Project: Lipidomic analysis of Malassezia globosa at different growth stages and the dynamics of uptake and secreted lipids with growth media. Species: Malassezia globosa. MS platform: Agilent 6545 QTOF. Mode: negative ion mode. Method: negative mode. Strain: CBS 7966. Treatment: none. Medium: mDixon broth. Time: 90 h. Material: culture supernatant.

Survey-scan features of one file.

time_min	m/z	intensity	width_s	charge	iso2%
12.91	655.533	1.1e4	4	1	14
13.05	204.018	4.9e3	15	-	-
13.07	1175.780	9.4e3	5	1	33
13.83	103.002	2.7e3	5	-	-
13.87	1027.869	7.4e3	5	1	30
14.21	607.460	2.9e3	8	-	-
14.55	1033.988	9.0e4	104	-	-
15.06	174.007	3.7e3	37	-	-
15.13	157.015	3.7e3	30	-	-
15.14	233.009	2.8e3	46	-	-
15.14	159.009	1.5e4	528	-	-
15.15	130.017	6.4e3	330	-	-
15.15	187.004	2.8e3	38	-	-
15.16	158.012	1.1e4	528	-	-
15.16	325.186	3.5e3	11	-	-
15.16	745.612	2.9e3	9	-	-
15.16	175.003	5.0e3	64	-	-
15.17	205.014	6.8e3	436	-	-
15.21	130.996	1.1e4	299	-	-
15.21	131.014	1.0e4	158	-	-
15.60	982.990	2.6e3	64	-	-
15.85	133.010	3.2e3	4	-	-
15.88	531.318	3.6e3	190	-	-
16.05	130.000	5.8e3	236	-	-
16.52	515.323	7.7e3	242	-	-
16.52	514.326	5.8e3	163	-	-
16.52	119.036	4.0e3	44	-	-
16.52	529.465	5.5e3	6	-	-
16.64	727.502	3.0e3	6	1	-
16.78	133.010	3.4e3	3	-	-
16.87	104.997	3.0e3	18	-	-
16.95	516.324	3.7e3	130	-	-
16.99	143.901	3.0e3	3	-	-
17.14	713.623	2.9e3	6	1	-
17.61	165.041	2.6e3	5	-	-
17.80	339.201	3.3e3	20	-	-
18.00	968.005	3.5e3	105	-	-
18.13	461.311	4.5e3	61	-	-
18.13	755.533	4.2e3	6	1	25
18.13	685.546	3.5e3	6	1	18
